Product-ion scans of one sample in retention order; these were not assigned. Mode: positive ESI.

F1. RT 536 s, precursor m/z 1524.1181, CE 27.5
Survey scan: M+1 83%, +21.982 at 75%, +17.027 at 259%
782.564:3%
184.074:100%
125.000:4%

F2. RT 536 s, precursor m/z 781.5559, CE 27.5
598.488:4%
184.074:100%
146.983:13%
125.000:3%
91.951:14%
86.097:8%

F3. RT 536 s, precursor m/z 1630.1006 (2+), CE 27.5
3162.230:24%
2253.583:20%
1424.450:19%
805.554:21%
804.552:70%
804.419:17%
746.491:41%
745.483:61%
622.495:56%
621.489:100%
597.489:16%
563.248:15%
306.488:14%
228.347:12%

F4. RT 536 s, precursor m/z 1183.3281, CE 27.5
1078.721:15%
885.271:16%
745.479:25%
621.487:76%
492.001:13%
146.982:72%
91.952:100%
86.097:29%

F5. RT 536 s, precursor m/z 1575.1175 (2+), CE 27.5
806.562:5%
805.557:38%
804.554:62%
783.574:14%
782.571:33%
781.559:6%
747.487:5%
746.482:32%
745.480:59%
623.500:8%
622.491:40%
621.487:100%
600.511:6%
599.508:8%
597.483:4%
526.333:18%
478.332:10%
313.277:5%

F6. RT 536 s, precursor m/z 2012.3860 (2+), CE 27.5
2730.304:4%
2403.791:4%
2191.519:4%
1800.646:4%
1587.123:5%
1586.102:7%
806.561:9%
805.558:39%
804.555:100%
796.590:4%
746.481:25%
745.481:66%
647.508:4%
622.492:29%
621.587:6%
621.487:88%
599.508:6%
526.327:4%

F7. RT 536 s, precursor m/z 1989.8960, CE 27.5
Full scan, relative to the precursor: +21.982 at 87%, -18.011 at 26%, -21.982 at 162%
1695.948:5%
1628.552:5%
830.579:9%
805.562:10%
804.556:41%
782.931:4%
771.495:6%
746.485:10%
745.483:40%
731.804:4%
647.500:24%
622.487:16%
621.488:100%
599.507:8%
535.166:4%
198.089:9%
184.073:13%
146.983:17%

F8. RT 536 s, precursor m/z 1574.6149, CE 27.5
1103.414:6%
923.970:8%
805.554:7%
804.555:27%
746.492:7%
745.478:32%
648.511:6%
647.513:14%
622.495:13%
621.486:95%
599.508:8%
597.489:9%
571.470:9%
548.626:6%
198.090:9%
185.078:8%
184.074:100%
146.982:40%

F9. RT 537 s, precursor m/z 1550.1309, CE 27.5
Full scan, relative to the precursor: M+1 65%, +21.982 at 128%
621.489:6%
238.167:4%
228.412:3%
210.984:3%
184.074:100%
150.546:2%
146.982:3%
132.379:3%

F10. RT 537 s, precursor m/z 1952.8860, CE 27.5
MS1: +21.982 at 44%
805.561:12%
804.556:43%
759.840:8%
746.486:13%
745.488:33%
622.493:29%
621.487:100%
599.507:11%
571.469:10%
495.131:7%
364.803:6%
334.928:6%
198.089:8%
184.074:22%
146.982:26%

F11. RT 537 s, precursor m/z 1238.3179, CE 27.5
745.473:38%
622.491:22%
621.484:58%
572.203:21%
536.492:22%
315.948:18%
280.181:19%
200.009:18%
189.922:18%
183.210:18%
152.151:17%
146.983:26%
91.950:100%
86.097:25%

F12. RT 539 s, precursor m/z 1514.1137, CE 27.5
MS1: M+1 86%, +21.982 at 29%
198.090:2%
185.078:4%
184.074:100%
125.001:4%

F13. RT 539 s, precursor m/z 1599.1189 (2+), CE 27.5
2749.579:5%
883.857:4%
830.563:28%
805.560:11%
804.554:67%
771.494:19%
746.474:6%
745.481:62%
648.511:5%
647.502:33%
634.509:4%
622.489:10%
621.488:100%
599.506:7%
501.423:4%
489.247:4%
457.032:4%
313.274:3%

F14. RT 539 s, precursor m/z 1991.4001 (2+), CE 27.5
1613.149:3%
1586.139:3%
831.570:10%
830.572:29%
806.561:5%
805.557:39%
804.554:90%
780.560:4%
772.506:6%
771.495:22%
746.485:28%
745.481:66%
648.507:12%
647.504:34%
623.502:5%
622.491:36%
621.488:100%
599.506:8%

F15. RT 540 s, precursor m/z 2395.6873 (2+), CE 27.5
2567.390:7%
1881.568:6%
831.574:28%
830.569:57%
806.561:9%
805.558:46%
804.554:97%
780.558:7%
772.494:19%
771.497:33%
746.486:28%
745.480:58%
649.511:5%
648.500:21%
647.505:57%
623.491:7%
622.491:41%
621.487:100%

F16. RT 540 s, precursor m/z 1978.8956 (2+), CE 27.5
831.571:5%
830.564:21%
806.563:9%
805.556:39%
804.555:91%
780.557:18%
772.502:5%
771.500:17%
746.483:24%
745.480:72%
721.485:10%
648.509:8%
647.504:27%
623.495:6%
622.490:40%
621.487:100%
599.507:9%
597.490:10%

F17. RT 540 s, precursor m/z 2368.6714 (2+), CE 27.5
2902.397:13%
1061.764:10%
895.709:10%
830.568:13%
805.565:21%
804.554:100%
771.493:13%
746.488:18%
745.482:71%
647.509:12%
622.492:13%
621.488:83%
597.490:11%
576.068:8%

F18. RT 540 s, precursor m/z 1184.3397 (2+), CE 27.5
1942.628:12%
805.564:33%
804.556:31%
782.567:18%
781.558:19%
780.555:28%
746.485:34%
745.482:32%
722.486:15%
721.485:21%
647.502:26%
623.491:19%
622.491:87%
621.487:100%
598.496:16%
597.489:49%
575.512:13%
184.074:35%

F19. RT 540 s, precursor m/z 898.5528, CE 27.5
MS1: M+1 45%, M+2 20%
837.114:3%
830.572:15%
786.482:2%
771.498:30%
647.504:100%
625.518:8%
489.241:3%
473.906:3%
467.256:3%
406.463:3%
339.290:5%
199.194:3%
146.982:48%
91.953:24%
86.097:28%
71.944:5%

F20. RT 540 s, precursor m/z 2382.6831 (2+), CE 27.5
4724.585:9%
2687.848:7%
1162.092:7%
831.577:13%
830.570:35%
806.561:8%
805.553:38%
804.554:100%
782.570:8%
780.555:11%
771.498:26%
746.487:21%
745.480:54%
648.509:14%
647.500:39%
622.495:25%
621.485:88%
599.502:8%

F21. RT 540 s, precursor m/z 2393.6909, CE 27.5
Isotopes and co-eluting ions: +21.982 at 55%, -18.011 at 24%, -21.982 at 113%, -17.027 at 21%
1679.294:19%
1211.525:18%
830.564:20%
804.557:41%
771.184:16%
745.481:45%
647.507:57%
625.531:16%
622.495:28%
621.490:100%
508.751:24%
478.708:15%
322.532:12%
279.869:11%
184.073:39%

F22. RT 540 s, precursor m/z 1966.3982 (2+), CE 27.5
831.572:11%
830.565:19%
806.560:7%
805.556:28%
804.555:93%
781.561:11%
780.557:42%
771.497:13%
746.482:24%
745.481:67%
721.474:24%
648.505:7%
647.500:23%
622.493:34%
621.487:100%
599.508:9%
597.484:30%
571.474:6%

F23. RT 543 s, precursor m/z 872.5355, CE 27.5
745.481:17%
621.492:66%
502.330:49%
478.331:22%
462.434:11%
447.213:15%
440.090:13%
373.171:13%
325.035:13%
308.926:13%
304.963:12%
298.015:39%
182.016:12%
146.982:25%
125.000:14%
111.851:14%
91.950:100%
86.097:37%

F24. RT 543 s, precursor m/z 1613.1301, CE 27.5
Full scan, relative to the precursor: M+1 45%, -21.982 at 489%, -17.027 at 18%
804.565:29%
771.500:33%
721.485:34%
648.507:59%
647.503:100%
621.491:83%
599.508:33%
597.489:65%
581.576:28%
271.815:20%
260.000:18%
259.025:20%
250.486:27%
198.089:19%
184.074:64%
173.448:17%
170.000:15%
146.982:90%

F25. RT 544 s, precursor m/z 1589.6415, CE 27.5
831.571:17%
830.573:13%
781.559:16%
780.558:16%
772.500:18%
771.492:17%
722.485:16%
721.479:29%
648.507:50%
647.503:64%
626.527:6%
598.490:32%
597.488:50%
576.508:12%
575.505:17%
198.089:12%
184.074:100%
146.982:62%

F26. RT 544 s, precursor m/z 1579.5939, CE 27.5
1490.408:5%
1071.909:6%
780.557:9%
721.472:10%
620.506:6%
598.496:8%
597.488:12%
570.884:5%
383.603:5%
321.478:5%
269.793:4%
261.864:4%
235.626:4%
198.089:7%
185.077:4%
184.074:100%
150.387:4%
146.982:7%

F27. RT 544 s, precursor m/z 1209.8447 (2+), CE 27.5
854.678:20%
830.572:37%
771.507:27%
647.503:100%
598.490:27%
597.492:25%
558.902:18%
393.076:16%
331.472:14%
311.897:14%
277.923:17%
256.917:17%
208.359:12%
206.986:12%

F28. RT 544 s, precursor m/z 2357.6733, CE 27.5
2232.843:27%
1773.965:30%
1520.836:23%
1354.926:27%
1011.218:25%
830.577:25%
781.562:50%
780.550:83%
721.486:66%
647.805:24%
647.504:31%
630.136:22%
598.489:38%
597.487:100%
575.509:43%
495.841:25%
198.090:26%
184.074:27%

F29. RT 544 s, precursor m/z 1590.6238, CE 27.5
782.566:3%
649.508:3%
648.506:5%
647.504:3%
598.493:4%
597.484:3%
198.090:2%
184.074:100%
146.982:5%
125.000:2%

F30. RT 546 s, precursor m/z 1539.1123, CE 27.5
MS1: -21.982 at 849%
781.556:25%
780.554:44%
722.483:24%
721.480:51%
599.495:3%
598.490:44%
597.487:100%
576.508:12%
575.505:27%
465.239:5%
198.089:11%
184.074:7%
146.982:93%

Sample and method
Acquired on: Thermo Q Exactive Orbitrap
Study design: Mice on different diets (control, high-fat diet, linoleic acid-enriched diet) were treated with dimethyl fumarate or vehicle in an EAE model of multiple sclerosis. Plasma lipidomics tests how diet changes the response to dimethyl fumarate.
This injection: run type: pooled QC; material: Blood (plasma); chromatography: Reversed phase; Thermo Acclaim C30 (150 x 2.1mm,3um)
Project: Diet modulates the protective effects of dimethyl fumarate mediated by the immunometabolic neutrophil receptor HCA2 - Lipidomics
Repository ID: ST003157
